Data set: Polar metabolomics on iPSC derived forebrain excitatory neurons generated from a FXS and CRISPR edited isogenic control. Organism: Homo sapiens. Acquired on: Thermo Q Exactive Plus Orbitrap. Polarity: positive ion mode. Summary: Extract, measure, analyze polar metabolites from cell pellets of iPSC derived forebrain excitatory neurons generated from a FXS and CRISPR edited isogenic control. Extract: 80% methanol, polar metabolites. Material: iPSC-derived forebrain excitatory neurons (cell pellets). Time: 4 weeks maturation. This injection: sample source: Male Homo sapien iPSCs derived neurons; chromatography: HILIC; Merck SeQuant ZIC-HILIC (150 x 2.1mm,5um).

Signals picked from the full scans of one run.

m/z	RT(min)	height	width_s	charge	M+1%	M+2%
123.055	3.16	1.4e6	6	-	-	-
202.180	3.16	1.4e6	23	1	12	-
104.107	3.19	1.4e7	19	-	-	-
73.077	3.21	1.0e6	55	-	-	-
83.061	3.21	4.9e5	150	-	-	-
123.055	3.31	7.7e6	12	1	7	-
95.061	3.36	5.1e5	13	-	-	-
90.092	3.38	8.4e5	22	-	-	-
167.093	3.40	5.8e5	13	1	9	-
74.097	3.50	4.0e6	87	-	-	-
104.107	3.53	1.4e7	12	-	-	-
130.159	3.53	9.6e5	33	-	-	-
178.123	3.55	2.4e7	58	1	12	1
118.086	3.55	1.2e7	110	-	-	-
95.061	3.57	6.1e5	19	-	-	-
86.097	3.60	5.8e6	19	-	-	-
74.097	3.60	4.8e6	7	-	-	-
246.170	3.60	4.5e6	28	1	12	-
90.092	3.60	8.1e5	12	-	-	-
120.102	3.60	5.8e5	10	-	-	-
88.076	3.67	3.2e6	127	-	-	-
130.159	3.67	9.6e5	12	-	-	-
97.076	3.72	8.7e5	42	-	-	-
120.102	3.72	6.1e5	7	-	-	-
116.071	3.74	7.5e5	46	-	-	-
95.061	3.74	5.3e5	7	-	-	-
121.040	3.82	5.6e5	20	-	-	-
170.081	3.84	1.5e7	16	1	9	1
152.071	3.84	2.6e6	16	1	10	-
134.060	3.84	4.9e5	16	1	12	-
74.097	3.89	4.2e6	15	-	-	-
104.107	3.91	1.3e7	20	-	-	-
86.097	3.91	5.4e6	20	-	-	-
226.119	3.91	1.4e6	28	1	11	-
98.072	3.91	1.3e6	136	1	6	-
73.077	3.91	1.2e6	14	-	-	-
97.076	3.91	9.4e5	46	-	-	-
112.087	3.91	9.0e5	153	-	-	-
102.092	3.91	9.0e5	151	1	6	-
120.102	3.91	7.4e5	67	-	-	-
110.072	3.91	7.2e5	127	-	-	-
157.170	3.91	5.7e5	32	1	13	-
130.159	3.94	9.5e5	42	-	-	-
150.055	3.96	8.5e5	16	1	8	-
168.066	3.96	5.7e5	16	1	10	16
86.097	4.08	4.6e6	7	-	-	-
150.113	4.08	1.6e6	22	1	7	-
232.154	4.11	1.7e7	25	1	12	1
116.071	4.18	7.1e5	16	-	-	-
73.077	4.25	1.2e6	23	-	-	-
144.102	4.25	6.3e5	41	-	-	-
72.081	4.25	4.8e5	10	-	-	-
104.107	4.27	9.2e6	7	1	0	-
128.954	4.30	6.0e5	59	-	-	-
104.107	4.32	1.2e7	7	1	0	-
104.107	4.40	1.0e7	7	-	-	-
74.097	4.40	4.3e6	39	-	-	-
90.092	4.40	9.4e5	46	-	-	-
95.061	4.42	6.0e5	7	-	-	-
200.092	4.52	1.5e7	20	1	10	1
90.092	4.52	8.2e5	10	-	-	-
73.077	4.54	9.0e5	4	-	-	-
136.062	4.59	2.0e6	98	-	-	-
202.107	4.59	1.6e6	27	-	-	-
116.071	4.59	1.6e6	39	1	6	2
97.076	4.59	8.7e5	30	1	8	-
242.100	4.61	2.4e6	23	-	-	-
220.118	4.64	2.2e7	22	1	10	-
245.095	4.66	5.6e5	25	1	13	-
73.077	4.68	1.2e6	27	1	4	-
90.092	4.68	9.3e5	9	-	-	-
212.102	4.68	6.1e5	25	-	-	-
95.061	4.71	6.1e5	19	-	-	-
136.048	4.78	7.5e5	12	1	5	-
144.982	4.78	7.5e5	10	-	-	-
284.207	4.78	5.6e5	6	-	-	-
114.066	4.81	2.4e7	14	1	4	-
218.139	4.85	6.2e6	17	1	10	-
470.143	4.85	7.6e5	7	-	-	-
74.097	4.88	5.0e6	22	-	-	-
86.097	4.88	4.4e6	10	-	-	-
171.149	4.88	2.4e6	423	-	-	-
120.081	4.95	1.3e8	9	1	9	-
104.071	4.95	9.1e5	11	-	-	-
166.086	4.97	1.4e8	16	1	10	-
103.055	4.97	8.6e6	9	1	9	-
118.065	4.97	3.7e6	10	1	10	8
88.076	4.97	2.8e6	39	1	7	-
144.081	4.97	2.5e6	14	1	14	-
149.060	4.97	1.9e6	13	1	12	-
131.049	4.97	1.4e6	9	1	10	-
190.086	4.97	1.2e6	16	1	14	-
107.049	4.97	1.1e6	16	1	8	-
167.083	4.97	5.4e5	14	-	-	-
188.068	4.97	5.1e5	11	-	-	-
210.050	5.00	1.2e6	24	1	11	-
91.055	5.00	9.7e5	17	1	10	-
171.113	5.02	3.7e6	263	1	9	-
250.051	5.02	1.6e6	33	1	8	8
116.071	5.02	1.1e6	30	1	6	-
234.077	5.09	4.3e6	32	-	-	-
88.076	5.09	4.1e6	33	-	-	-
208.064	5.09	1.0e6	17	1	7	-
74.097	5.12	4.7e6	20	-	-	-
112.051	5.12	8.6e5	6	-	-	-
144.066	5.14	5.8e5	23	-	-	-
73.077	5.19	9.1e5	7	-	-	-
112.051	5.26	2.7e6	15	1	5	4
137.046	5.26	1.4e6	16	1	5	-
72.081	5.31	1.2e6	20	-	-	-
112.087	5.31	8.8e5	26	1	7	-
97.076	5.31	8.3e5	36	-	-	-
117.139	5.31	6.6e5	15	1	8	-
86.097	5.33	4.8e6	22	-	-	-
74.097	5.33	4.5e6	7	-	-	-
90.092	5.33	1.1e6	42	-	-	-
95.061	5.33	6.9e5	38	-	-	-
120.102	5.33	6.1e5	33	-	-	-
104.071	5.43	9.9e5	35	-	-	-
276.196	5.46	1.0e6	207	-	-	-
95.061	5.48	7.5e5	7	-	-	-
74.097	5.53	4.9e6	12	-	-	-
116.071	5.53	8.3e5	27	-	-	-
283.070	5.53	6.6e5	10	-	-	-
156.042	5.53	5.0e5	56	-	-	-
118.086	5.55	2.0e7	94	-	-	-
104.107	5.55	1.2e7	16	1	6	-
168.069	5.55	2.5e6	9	-	-	-
90.092	5.55	1.8e6	10	-	-	-
83.061	5.55	1.2e6	9	-	-	-
95.061	5.55	1.1e6	7	-	-	-
73.077	5.55	1.1e6	27	-	-	-
112.087	5.55	8.7e5	11	-	-	-
124.087	5.55	8.3e5	23	1	12	-
113.108	5.55	5.4e5	184	-	-	-
86.097	5.60	1.3e7	10	-	-	-
76.076	5.60	4.8e5	16	-	-	-
198.087	5.62	2.7e8	17	1	9	1
110.072	5.62	1.9e7	16	1	6	-
156.077	5.62	6.1e6	16	1	7	-
180.077	5.62	4.3e6	17	1	13	-
152.082	5.62	4.1e6	19	1	8	-
199.084	5.62	2.8e6	17	-	-	-
450.193	5.65	1.2e6	24	1	24	-
284.163	5.65	8.0e5	17	1	17	-
93.045	5.65	7.9e5	19	-	-	-
436.186	5.67	4.8e6	16	1	21	4
198.100	5.67	7.8e5	16	-	-	-
198.061	5.67	5.5e5	9	-	-	-
239.071	5.67	5.5e5	20	-	-	-
715.303	5.69	1.4e6	16	1	31	16
239.086	5.69	6.7e5	18	-	-	-
204.123	5.72	1.9e7	17	1	11	-
83.061	5.72	9.7e5	10	-	-	-
975.384	5.72	6.3e5	21	1	48	32
477.204	5.74	3.9e7	16	1	18	8
240.104	5.74	2.6e6	17	-	-	-
239.106	5.77	4.2e8	17	1	8	4
370.200	5.77	6.6e6	14	1	16	3
533.124	5.77	7.0e5	24	-	-	-
132.102	5.81	1.0e8	16	1	6	-
86.097	5.81	7.1e7	9	1	6	-
198.080	5.81	6.6e5	9	-	-	-
239.143	5.81	6.6e5	16	-	-	-
86.097	5.84	7.2e7	14	1	5	-
133.105	5.84	7.0e6	10	1	7	-
144.102	5.84	6.0e5	23	-	-	-
737.285	5.88	2.4e6	26	1	36	-
499.187	5.91	4.4e6	29	1	21	8
86.097	5.93	3.9e7	7	-	-	-
277.062	5.93	2.4e6	29	1	8	11
261.088	5.96	9.3e6	34	1	8	4
150.058	5.96	7.2e6	14	1	6	5
133.032	5.96	3.0e6	14	1	6	5
443.196	5.96	2.2e6	11	1	22	-
104.053	5.96	8.1e5	14	-	-	-
205.097	5.98	1.3e7	16	1	6	-
130.159	5.98	2.9e6	26	1	10	-
159.092	5.98	7.4e5	14	-	-	-
118.065	5.98	5.2e5	14	-	-	-
188.071	6.00	2.3e7	14	1	11	-
146.060	6.00	1.1e6	16	1	12	-
283.070	6.00	6.2e5	19	1	9	-
248.149	6.00	5.6e5	16	1	16	-
472.176	6.00	4.9e5	13	1	21	-
131.118	6.03	1.8e6	26	1	8	-
147.113	6.03	8.9e5	35	-	-	-
127.087	6.03	7.2e5	42	1	6	-
116.071	6.05	1.1e6	9	-	-	-
104.071	6.08	1.2e6	48	-	-	-
418.112	6.10	2.8e6	22	1	16	3
139.050	6.10	1.6e6	7	-	-	-
113.108	6.15	5.6e5	36	-	-	-
95.061	6.20	6.9e5	19	1	8	-
206.104	6.22	9.9e6	23	1	10	-
74.097	6.22	4.3e6	39	-	-	-
136.062	6.22	2.9e6	33	-	-	-
88.076	6.22	2.9e6	40	-	-	-
73.077	6.22	6.3e5	30	-	-	-
127.087	6.22	5.9e5	19	-	-	-
95.061	6.29	6.4e5	13	-	-	-
112.087	6.29	6.1e5	29	-	-	-
128.954	6.29	6.0e5	13	-	-	-
90.092	6.37	9.7e5	6	1	5	-
119.090	6.39	1.0e6	39	-	-	-
72.081	6.44	4.1e6	6	-	-	-
119.090	6.46	1.6e6	9	-	-	-
131.118	6.46	1.4e6	7	-	-	-
90.092	6.46	9.3e5	9	-	-	-
115.087	6.49	4.8e5	49	-	-	-
104.107	6.51	8.2e6	72	-	-	-
168.069	6.51	1.8e6	29	1	6	5
194.118	6.54	1.3e6	345	-	-	-
194.085	6.54	9.2e5	22	-	-	-
81.045	6.54	6.4e5	16	1	9	-
127.050	6.56	2.0e6	17	1	6	2
214.091	6.56	9.2e5	25	-	-	-
174.076	6.56	7.6e5	20	1	10	-
72.081	6.58	4.3e7	7	1	5	-
162.050	6.58	6.2e5	14	1	7	-
118.086	6.63	9.4e7	16	1	0	-
119.090	6.63	5.1e6	16	1	3	-
90.092	6.63	9.4e5	7	-	-	-
72.081	6.66	4.6e7	7	1	0	-
73.085	6.66	2.3e6	7	-	-	-
113.108	6.66	6.6e5	26	1	9	-
70.066	6.70	7.6e6	4	-	-	-
90.092	6.73	1.3e6	6	-	-	-
118.075	6.75	1.3e6	6	-	-	-
116.057	6.78	8.9e5	6	-	-	-
116.066	6.80	3.0e6	11	-	-	-
156.042	6.80	5.7e5	77	-	-	-
70.066	6.82	3.1e7	7	-	-	-
90.092	6.82	1.7e6	29	-	-	-
116.110	6.82	5.7e5	19	-	-	-
116.063	6.82	5.7e5	22	-	-	-
70.066	6.85	3.9e7	10	1	0	-
116.067	6.85	4.3e6	16	-	-	-
116.064	6.85	1.2e6	19	-	-	-
116.111	6.85	8.7e5	17	-	-	-
116.081	6.87	7.3e5	14	-	-	-
140.068	6.87	6.3e5	23	-	-	-
192.576	6.87	5.6e5	11	-	-	-
70.066	6.90	4.4e7	11	1	0	-
117.074	6.90	3.6e7	13	1	2	1
160.034	6.90	2.0e6	14	1	6	-
368.166	6.90	1.4e6	11	1	28	-
310.107	6.90	8.4e5	11	-	-	-
116.071	6.92	6.3e8	17	1	0	-
71.069	6.92	3.2e6	17	-	-	-
138.053	6.92	1.5e6	16	-	-	-
157.097	6.92	1.2e6	20	1	10	-
384.144	6.92	9.0e5	11	1	21	-
117.074	6.97	3.0e7	7	1	3	1
234.077	6.97	4.4e6	72	-	-	-
116.083	6.97	1.1e6	10	-	-	-
116.054	6.97	6.2e5	9	-	-	-
136.076	6.99	1.0e6	19	-	-	-
116.081	6.99	5.3e5	13	-	-	-
118.123	7.04	3.8e6	9	1	7	-
182.081	7.04	2.9e6	17	1	11	-
250.051	7.04	2.0e6	32	1	9	8
283.132	7.04	7.2e5	13	-	-	-
122.081	7.06	9.9e5	6	-	-	-
165.055	7.06	8.5e5	17	1	9	-
74.097	7.09	4.1e6	14	-	-	-
240.095	7.09	9.6e5	17	1	9	-
117.068	7.09	7.7e5	10	-	-	-
70.066	7.13	6.1e6	7	-	-	-
218.113	7.13	1.5e6	16	1	11	-
122.081	7.18	3.5e6	13	1	4	-
70.066	7.21	3.1e6	7	-	-	-
104.071	7.21	1.2e6	12	1	8	-
88.076	7.23	2.7e6	23	-	-	-
136.062	7.23	1.0e6	10	-	-	-
139.018	7.26	4.8e5	39	-	-	-
128.954	7.28	8.3e5	16	-	-	-
162.112	7.30	5.1e7	14	1	8	1
146.118	7.30	1.7e7	17	1	0	-
87.045	7.30	1.8e6	16	1	5	-
147.121	7.30	1.3e6	17	1	3	-
123.040	7.30	6.5e5	32	1	13	17
104.107	7.33	6.7e6	32	-	-	-
86.097	7.33	1.8e6	13	-	-	-
74.097	7.35	4.2e6	19	-	-	-
88.113	7.40	6.2e5	10	1	5	-
198.089	7.42	1.2e6	15	1	7	-
188.035	7.42	7.4e5	12	1	6	-
166.053	7.45	6.4e6	13	1	6	4
149.027	7.45	9.9e5	14	1	6	5
136.062	7.50	1.4e6	19	1	7	-
74.097	7.55	3.8e6	12	-	-	-
255.101	7.55	9.7e5	12	1	7	5
119.090	7.55	8.4e5	278	-	-	-
86.097	7.57	1.1e6	26	-	-	-
168.077	7.59	7.4e7	12	1	8	-
95.061	7.59	4.0e6	12	1	5	-
124.087	7.59	8.7e5	12	1	5	-
169.074	7.59	8.2e5	10	1	6	-
294.118	7.62	7.5e5	12	1	14	-
74.097	7.64	3.6e6	7	-	-	-
713.066	7.79	7.3e5	13	1	7	81
340.047	7.79	6.1e5	12	-	-	-
446.053	7.79	5.9e5	13	-	-	-
499.057	7.79	5.7e5	13	-	-	-
444.056	7.79	5.5e5	13	-	-	-
338.050	7.81	7.5e5	13	-	-	-
711.069	7.81	6.2e5	13	1	6	-
102.055	7.84	2.3e6	4	-	-	-
74.061	7.86	5.8e6	4	-	-	-
132.102	7.86	7.5e5	104	-	-	-
132.077	7.88	7.1e5	4	-	-	-
164.029	7.91	1.4e6	20	1	4	-
205.068	7.91	8.4e5	9	1	7	-
212.095	7.93	3.5e7	38	1	7	4
121.069	7.93	3.6e6	16	-	-	-
74.061	7.96	1.9e7	9	-	-	-
132.066	7.96	4.2e6	6	-	-	-
256.093	7.96	8.9e5	10	1	11	-
104.071	7.98	1.0e6	25	1	5	-
146.081	7.98	5.2e5	13	1	8	-
120.066	8.00	7.9e7	13	1	0	1
74.061	8.00	2.0e7	13	1	3	-
102.055	8.00	1.9e7	14	1	4	-
234.077	8.00	5.2e6	58	1	7	5
86.061	8.00	1.5e6	6	-	-	-
90.055	8.03	2.0e6	4	-	-	-
168.069	8.03	5.6e5	13	-	-	-
194.085	8.05	9.5e5	13	-	-	-
132.092	8.08	5.4e5	7	-	-	-
132.066	8.12	2.0e7	9	1	6	1
90.055	8.12	1.1e7	7	1	4	-
74.097	8.12	4.1e6	7	-	-	-
86.061	8.12	2.5e6	12	1	5	-
258.110	8.15	5.0e7	16	1	10	1
296.066	8.15	8.8e5	14	-	-	-
132.077	8.17	3.6e8	14	1	0	-
133.080	8.17	1.6e7	14	1	10	1
280.092	8.17	9.3e6	13	1	10	1
133.074	8.17	3.8e6	13	1	4	-
343.164	8.17	8.1e5	19	1	16	-
491.180	8.17	5.9e5	13	-	-	-
130.050	8.20	1.5e6	4	-	-	-
110.072	8.20	1.4e6	13	-	-	-
154.059	8.20	4.8e5	14	-	-	-
132.073	8.22	2.4e6	14	-	-	-
104.107	8.24	1.8e7	22	1	6	-
114.066	8.24	8.7e6	19	1	5	-
84.045	8.24	2.1e6	4	-	-	-
136.048	8.24	6.8e5	17	-	-	-
129.066	8.27	2.6e6	12	1	7	-
132.092	8.27	8.2e5	10	-	-	-
84.045	8.32	1.6e7	6	-	-	-
86.097	8.32	1.5e6	26	-	-	-
156.077	8.34	9.1e6	12	-	-	-
169.058	8.34	7.2e6	7	-	-	-
171.149	8.36	2.2e6	43	-	-	-
191.040	8.36	1.2e6	20	-	-	-
131.118	8.36	1.1e6	12	-	-	-
130.159	8.36	8.4e5	58	-	-	-
74.097	8.39	4.9e6	39	-	-	-
171.076	8.39	2.8e6	14	1	8	-
120.066	8.39	2.1e6	17	-	-	-
152.032	8.39	9.7e5	16	-	-	-
130.050	8.41	1.1e8	14	1	0	1
147.076	8.41	1.0e8	14	1	6	1
84.045	8.41	2.6e7	13	1	5	-
169.058	8.41	8.1e6	10	1	6	1
131.053	8.41	6.3e6	12	1	12	4
101.071	8.41	2.5e6	14	-	-	-
664.116	8.41	2.3e6	13	1	21	5
151.048	8.41	1.7e6	16	1	6	-
332.561	8.41	4.9e5	13	2	30	-
148.080	8.44	5.7e6	10	1	2	1
131.053	8.44	5.2e6	6	1	15	5
123.055	8.44	2.7e6	12	1	6	-
148.073	8.44	8.3e5	14	-	-	-
147.081	8.46	5.9e5	13	-	-	-
114.066	8.48	2.2e6	13	-	-	-
146.092	8.48	1.1e6	14	-	-	-
90.092	8.53	7.4e5	40	-	-	-
83.061	8.53	6.5e5	29	-	-	-
178.059	8.53	5.7e5	32	-	-	-
95.061	8.53	5.6e5	46	-	-	-
118.086	8.56	1.3e7	36	-	-	-
84.045	8.56	1.0e7	9	-	-	-
365.105	8.56	2.7e6	17	1	12	3
133.061	8.56	1.0e6	13	1	5	-
576.193	8.56	9.3e5	16	1	21	-
88.076	8.58	3.0e6	23	-	-	-
123.041	8.58	6.5e5	82	-	-	-
74.097	8.60	4.8e6	9	-	-	-
139.018	8.60	5.2e5	60	-	-	-
136.062	8.65	2.2e6	22	1	5	4
90.092	8.68	7.9e5	30	-	-	-
83.061	8.68	7.5e5	9	-	-	-
104.071	8.75	1.0e7	14	1	5	-
87.045	8.75	4.1e6	13	1	4	-
86.061	8.75	3.6e6	14	1	5	-
308.091	8.75	2.6e6	13	1	10	4
